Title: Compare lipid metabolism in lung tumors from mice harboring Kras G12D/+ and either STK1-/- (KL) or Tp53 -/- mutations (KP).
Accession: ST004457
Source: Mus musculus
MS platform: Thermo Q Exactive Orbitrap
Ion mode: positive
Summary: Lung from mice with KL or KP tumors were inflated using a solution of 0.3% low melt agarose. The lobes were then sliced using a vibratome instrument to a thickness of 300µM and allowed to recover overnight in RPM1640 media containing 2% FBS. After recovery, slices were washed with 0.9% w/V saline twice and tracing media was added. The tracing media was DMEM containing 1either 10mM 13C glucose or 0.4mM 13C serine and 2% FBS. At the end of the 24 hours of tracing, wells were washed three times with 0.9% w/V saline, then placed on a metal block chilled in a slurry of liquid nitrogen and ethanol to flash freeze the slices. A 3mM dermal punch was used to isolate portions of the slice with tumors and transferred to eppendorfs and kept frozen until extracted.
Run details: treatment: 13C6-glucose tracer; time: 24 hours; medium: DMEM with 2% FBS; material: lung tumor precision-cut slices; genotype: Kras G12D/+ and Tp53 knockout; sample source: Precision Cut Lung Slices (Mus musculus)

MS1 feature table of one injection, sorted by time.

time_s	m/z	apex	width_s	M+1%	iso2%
425	601.334	8.7e5	5	26	-
426	548.274	1.6e6	7	31	6
426	500.274	9.6e5	8	33	-
426	624.386	8.7e5	6	37	-
426	422.324	6.1e6	7	22	4
426	524.274	3.8e6	8	-	-
426	529.302	3.3e6	6	25	4
427	505.302	5.0e6	6	23	4
427	481.302	2.4e6	6	25	-
427	506.373	1.5e6	6	-	-
427	505.369	9.8e5	6	-	-
427	504.366	9.1e5	6	-	-
428	521.332	2.5e6	9	22	-
428	511.390	2.0e6	5	32	-
428	509.383	2.0e6	6	-	-
428	508.379	1.6e6	6	-	-
428	507.376	1.5e6	6	-	-
428	513.396	1.3e6	6	20	-
428	525.278	1.2e6	7	-	-
428	510.386	1.2e6	6	-	-
430	638.402	1.9e6	7	38	12
430	534.295	1.1e6	6	23	-
430	424.363	3.1e6	5	20	-
430	330.246	1.7e6	9	25	5
430	508.339	1.3e6	8	27	-
432	450.358	3.6e6	6	28	6
432	307.333	2.3e6	10	21	-
432	546.355	1.7e6	6	28	9
432	650.397	1.3e6	5	-	-
432	699.371	1.2e6	6	35	10
432	528.308	8.3e5	5	21	-
432	289.323	2.0e6	9	-	-
433	438.394	2.0e6	5	31	5
433	439.342	8.9e5	7	28	-
433	385.346	1.1e6	5	30	-
434	282.279	7.3e6	8	17	2
434	300.290	6.9e6	9	20	2
434	313.273	2.2e6	7	20	-
434	457.303	2.0e6	5	21	-
434	476.275	1.6e6	4	19	-
434	719.533	1.2e6	6	41	13
434	402.357	9.9e5	7	27	-
434	676.416	1.0e6	6	36	-
435	351.229	6.2e6	5	26	3
435	580.361	4.6e6	5	29	-
435	329.247	1.5e6	5	25	-
435	421.340	1.2e6	5	21	28
435	648.384	1.3e6	5	30	-
435	583.370	1.2e6	6	25	-
436	597.386	4.9e6	5	29	7
436	363.310	2.0e6	5	20	-
436	380.337	1.9e6	5	9	14
436	296.295	9.4e5	5	18	-
436	381.335	8.4e5	6	32	-
437	623.316	3.6e6	4	28	7
437	586.334	3.5e6	5	23	11
437	341.305	3.3e6	5	22	4
437	570.355	2.6e6	4	29	8
437	604.344	1.7e6	5	24	12
437	417.336	1.2e6	5	35	-
437	573.365	8.7e5	4	28	-
437	336.326	8.1e5	9	-	-
437	565.313	7.8e5	5	-	-
437	258.279	7.7e5	7	18	-
437	608.392	2.4e6	8	36	-
438	555.388	1.4e6	10	-	-
438	548.295	1.2e6	9	-	-
439	372.347	7.6e5	8	28	-
439	444.368	5.0e6	9	26	22
439	478.328	1.0e6	7	31	-
440	508.379	4.5e6	6	-	-
440	513.396	4.2e6	6	15	-
440	504.365	2.8e6	6	-	-
440	610.408	1.3e6	7	42	-
440	515.403	1.3e6	6	-	-
440	509.383	6.6e6	6	-	-
441	511.389	6.6e6	6	34	-
441	507.376	5.9e6	6	-	-
441	506.372	4.7e6	6	-	-
441	510.386	3.9e6	6	-	-
441	505.369	3.3e6	6	-	-
441	503.362	2.5e6	6	-	-
441	552.329	8.0e5	6	29	-
441	534.295	3.2e6	8	32	7
441	404.316	9.9e5	6	38	-
441	537.305	8.3e5	8	-	-
442	322.274	2.3e6	6	25	-
443	521.331	8.7e6	8	27	-
443	525.365	6.2e6	6	24	5
443	546.355	3.2e6	7	36	9
443	448.339	2.9e6	6	32	5
443	528.308	2.2e6	6	23	7
443	319.284	2.0e6	5	18	-
443	547.347	9.0e5	5	31	-
443	336.310	8.7e5	5	18	-
444	327.229	1.9e6	6	21	-
444	549.365	1.0e6	6	-	-
445	315.174	1.8e6	5	27	-
445	625.417	2.0e6	10	30	10
445	336.326	1.6e6	6	23	-
445	676.416	1.5e6	8	39	13
446	477.278	1.1e6	7	19	-
446	309.349	2.6e6	13	24	-
446	475.297	2.0e6	5	26	-
446	436.282	1.8e6	6	29	-
446	492.324	8.1e5	5	27	-
446	479.285	8.0e5	7	28	-
446	467.336	7.7e5	5	47	-
447	504.344	1.1e6	5	34	-
447	476.275	5.1e6	7	-	-
447	638.439	1.1e6	5	34	-
448	302.305	2.3e6	12	21	-
449	480.308	7.8e6	5	24	5
449	504.308	2.3e6	6	29	8
449	409.331	2.1e6	5	31	3
449	483.318	1.0e6	5	22	-
451	275.258	1.6e6	5	15	-
451	500.373	1.3e6	6	35	10
451	360.362	1.8e6	12	26	4
452	636.423	5.1e6	12	34	4
452	639.432	8.0e5	5	30	-
454	352.321	2.5e6	6	24	-
454	462.298	2.4e6	6	27	-
455	694.465	2.7e6	5	37	10
455	572.371	1.1e6	5	34	13
455	547.347	3.9e6	6	24	6
455	476.373	2.9e6	6	30	-
455	470.384	1.6e6	10	28	-
455	478.380	1.0e6	5	29	-
455	560.311	7.8e5	6	31	-
455	716.447	7.7e5	6	32	-
456	638.439	7.6e6	5	31	7
456	515.387	4.6e6	5	26	5
456	641.449	9.5e5	5	27	-
457	417.336	4.0e6	5	28	4
457	660.421	1.3e6	7	36	7
457	435.347	1.1e6	5	29	-
457	344.262	4.7e6	10	21	4
457	457.329	1.9e6	7	24	5
458	399.326	1.9e6	6	27	-
458	440.373	1.8e6	6	30	11
458	379.238	9.7e5	5	23	-
458	680.413	9.1e5	16	37	-
460	483.318	3.7e6	6	19	6
460	348.290	2.9e6	6	23	-
460	530.324	1.5e6	6	29	-
461	653.449	7.8e6	10	29	8
461	688.499	2.1e6	6	42	8
461	693.455	1.7e6	5	-	-
461	454.380	6.6e6	6	23	4
461	502.290	4.9e6	6	23	4
461	353.245	2.3e6	7	22	-
461	548.371	9.3e5	5	30	13
461	532.338	7.9e5	5	21	-
462	425.287	5.1e6	5	23	2
462	403.305	4.0e6	5	22	3
462	707.457	2.8e6	6	37	9
462	473.340	1.7e6	5	21	-
462	672.421	2.5e6	11	37	8
463	602.371	1.8e6	6	35	-
464	301.211	2.1e6	8	19	-
464	536.335	8.1e5	6	30	-
465	580.397	1.3e6	6	-	-
465	354.260	8.2e5	6	19	-
465	351.251	2.8e6	6	21	-
465	317.247	1.7e6	5	20	-
466	329.269	2.1e6	7	20	-
466	575.381	1.1e6	6	29	17
466	269.247	9.4e5	5	17	-
466	594.353	7.8e5	5	33	-
466	572.371	2.8e6	6	31	11
467	545.361	1.7e6	7	27	-
467	628.499	7.8e5	5	38	-
468	518.301	1.0e6	6	27	-
468	389.269	7.8e5	6	24	-
469	537.369	6.7e6	5	24	5
469	514.381	1.1e6	5	-	-
469	510.356	6.6e6	6	29	5
469	504.342	5.0e6	6	25	4
469	513.366	2.1e6	6	22	-
469	485.370	1.4e6	6	25	-
469	532.338	1.4e6	5	24	-
469	490.389	1.1e6	6	37	8
470	440.373	1.7e6	7	30	11
471	554.347	7.6e5	5	26	-
471	532.366	1.7e6	5	22	6
471	514.355	1.5e6	5	29	-
472	530.324	4.8e6	5	31	-
472	327.232	1.3e6	5	21	-
473	584.473	9.9e5	5	30	8
473	548.371	3.6e6	6	31	11
474	551.381	1.5e6	5	29	16
474	502.389	8.9e5	6	34	18
474	608.429	8.3e5	11	-	-
474	495.321	7.8e5	8	24	-
475	441.307	1.5e6	5	16	-
475	443.323	1.0e6	6	19	-
476	468.308	2.2e6	6	24	4
476	263.237	8.6e5	6	-	-
476	476.254	8.1e5	7	28	-
476	460.280	8.4e6	8	23	-
477	462.295	1.1e6	7	-	-
477	355.283	1.0e6	8	17	-
477	466.389	6.2e6	6	30	8
477	379.284	1.9e6	5	24	5
477	305.247	8.3e5	8	21	-
478	382.294	7.6e5	5	20	-
478	540.447	1.0e6	6	30	6
478	401.266	8.6e5	5	27	-
479	327.227	2.1e6	3	19	-
479	506.324	9.3e5	4	23	-
479	482.262	7.6e5	9	-	-
480	369.351	8.1e5	26	-	-
480	506.361	3.0e6	6	30	-
481	620.410	1.6e6	4	39	-
481	528.343	7.8e5	5	29	-
482	530.358	8.3e5	5	32	-
483	508.377	3.4e6	7	30	5
484	546.353	2.9e6	6	26	6
485	527.381	5.0e6	6	26	8
485	855.739	1.8e6	4	52	28
486	1086.653	8.2e5	4	62	26
487	669.331	8.0e5	5	40	10
487	659.286	7.6e6	6	38	8
487	697.361	2.9e6	5	34	8
487	1290.630	1.6e6	4	85	32
488	696.353	2.4e6	7	-	-
488	675.261	1.1e6	6	33	5
490	681.480	1.2e6	10	33	-
490	678.471	3.4e6	8	36	8
491	608.393	1.5e6	6	32	6
491	622.409	4.6e6	7	35	9
491	504.307	1.9e6	6	27	5
492	636.460	1.0e6	14	33	6
492	732.479	9.0e5	6	39	13
492	625.419	1.3e6	7	32	-
493	676.455	1.1e6	9	39	-
497	580.361	1.7e6	6	30	6
499	549.363	7.5e6	6	24	8
499	1047.735	2.2e6	4	59	27
499	1050.745	1.3e6	4	53	21
499	583.419	1.1e6	6	29	9
499	562.327	2.5e6	6	27	6
504	703.538	4.4e6	7	44	10
504	504.306	5.9e6	7	27	6
504	985.623	2.7e6	5	50	17
504	966.651	1.8e6	5	45	16
504	680.450	1.6e6	5	33	9
504	520.281	8.7e5	6	22	7
505	504.405	1.7e6	6	36	-
505	523.325	1.9e6	6	29	-
505	664.456	1.0e6	10	58	18
510	550.388	2.1e6	6	33	11
511	666.472	8.5e5	5	31	9
514	543.419	1.9e6	5	30	5
516	678.471	4.4e6	17	41	12
516	681.481	1.4e6	16	32	13
523	636.424	8.1e5	10	34	9
523	732.480	7.8e5	14	34	10
527	565.400	2.9e6	5	30	5
527	530.359	1.8e6	5	27	4
528	508.377	8.4e6	5	30	3
528	538.387	1.6e6	5	28	6
528	628.195	9.0e5	4	47	29
529	510.392	3.3e6	5	32	5
532	699.497	9.3e5	5	39	9
533	501.372	1.8e6	6	30	5
534	931.652	1.0e6	4	50	24
538	594.414	8.7e5	6	32	7
546	925.521	1.3e6	5	47	14
546	947.503	9.0e5	5	47	15
549	655.585	2.5e6	5	42	10
551	760.516	9.8e5	5	40	-
551	755.561	9.0e5	5	47	14
554	771.646	2.1e6	4	49	13
554	793.628	7.9e5	4	46	13
556	532.436	9.1e5	6	34	28
556	552.403	1.2e6	6	29	13
558	790.560	2.5e6	17	47	-
560	948.331	1.2e6	5	41	11
560	862.625	8.3e5	6	45	14
564	657.235	2.3e6	5	26	6
564	578.418	1.1e6	6	37	12
564	905.478	9.3e5	5	94	-
570	927.536	8.3e5	6	48	15
571	788.543	1.3e6	6	44	-
572	508.436	7.0e6	6	37	-
572	512.449	8.4e5	6	29	-
572	510.443	2.2e6	6	29	-
573	702.213	8.5e5	5	55	39
577	925.520	1.8e6	5	48	-
577	947.502	8.1e5	6	50	-
581	823.658	4.0e6	4	58	18
581	604.433	1.4e6	5	37	13
582	622.444	3.2e6	5	37	7
585	562.387	8.7e5	6	35	8
589	803.543	1.0e6	4	55	18
590	606.476	4.8e6	5	37	7
590	628.458	8.9e5	5	35	-
594	788.544	7.7e5	10	51	-
596	976.735	9.1e5	76	-	-
596	673.589	8.6e5	35	-	-
598	610.407	1.2e6	15	-	-
599	576.465	1.0e6	5	31	-
600	927.535	1.7e6	6	52	-
601	606.449	1.1e6	5	29	10
602	832.958	3.8e6	5	85	-
602	1686.891	1.3e6	5	100	46
602	854.940	7.8e5	5	93	-
602	512.197	4.6e6	5	21	5
602	860.313	1.5e6	5	34	12
603	1153.720	2.6e6	6	63	22
603	749.543	2.5e6	6	43	-
603	620.491	1.1e6	5	34	-
603	1664.910	1.0e6	5	85	45
605	759.929	2.6e6	7	81	-
605	514.464	1.6e6	6	31	-
605	512.458	4.0e6	6	29	-
605	862.624	3.6e6	7	48	14
606	657.234	5.7e6	6	28	7
606	1540.834	1.4e6	6	84	42
606	1518.852	1.4e6	6	83	36
606	1065.704	1.1e6	6	66	20
607	580.433	2.3e6	6	38	13
607	777.574	8.9e5	8	40	-
609	697.511	8.3e5	5	43	25
609	853.707	8.3e5	72	38	-
610	694.501	1.1e6	5	37	15
610	849.694	1.1e6	77	-	-
610	521.456	9.0e5	6	30	-
610	776.232	8.5e5	5	66	44
611	852.704	1.3e6	81	-	-
611	538.386	1.2e6	5	31	-
611	1356.800	9.8e5	5	70	28
611	1378.781	8.4e5	5	75	34
612	749.543	4.7e6	5	42	8
612	773.552	1.4e6	9	-	-
612	902.719	9.3e5	79	57	-
612	899.710	9.1e5	79	-	-
613	606.449	6.3e6	6	35	10
613	1169.715	1.6e6	6	74	29
613	1191.697	7.6e5	5	80	28
614	609.459	1.6e6	5	36	-
614	746.532	2.2e6	36	-	-
615	646.540	1.3e6	5	40	12
615	774.565	1.3e6	17	36	-
615	1153.720	1.5e6	6	71	30
615	651.495	1.2e6	5	42	10
615	632.464	8.0e5	6	46	18
616	564.402	1.9e6	6	32	7
616	1156.739	8.4e5	5	61	21
618	697.657	4.7e6	5	48	12
619	547.472	3.2e6	9	37	7
620	849.506	6.7e6	5	47	15
620	884.543	6.0e6	5	56	18
620	889.498	2.6e6	6	51	19
620	855.525	2.5e6	5	40	8
620	873.536	1.0e6	5	-	-
620	550.482	8.9e5	13	38	-
621	536.467	5.5e6	6	34	19
621	867.516	2.8e6	5	60	18
621	831.495	2.3e6	5	51	14
621	890.563	2.0e6	5	54	15
621	895.518	9.4e5	5	37	-
621	852.515	8.7e5	5	41	23
621	796.548	7.9e5	7	56	-
621	736.512	8.3e5	8	49	-
622	653.485	2.8e6	6	42	33
622	860.543	2.4e6	5	52	18
622	650.475	1.8e6	7	41	-
622	843.518	1.7e6	5	49	14
622	786.574	1.0e6	6	48	-
622	663.518	8.1e5	5	45	55
622	657.498	7.9e5	5	-	-
622	825.506	3.7e6	5	48	13
622	831.526	1.2e6	5	47	65
622	807.496	1.1e6	5	56	16
622	775.557	1.0e6	5	37	-
622	585.240	9.5e5	4	22	-
622	866.563	9.2e5	5	39	-
623	772.548	6.2e6	6	45	7
623	752.507	2.9e6	6	-	-
623	590.481	1.8e6	5	31	-
623	865.498	1.3e6	6	54	-
623	850.541	9.8e5	8	43	-
623	659.505	9.3e5	5	56	84
623	836.543	4.2e6	5	50	14
623	842.563	1.4e6	5	39	13
623	753.574	8.2e5	5	39	-
624	801.506	7.3e6	5	52	13
624	819.517	3.2e6	5	52	16
624	783.495	2.6e6	5	51	17
624	841.499	2.4e6	5	53	-
624	807.526	2.2e6	5	45	13
624	825.536	1.0e6	5	43	-
624	789.515	9.1e5	5	45	-
624	804.516	8.0e5	5	45	28
625	777.506	2.6e6	6	40	11
625	547.519	1.2e6	5	37	-
625	992.739	1.0e6	7	63	29
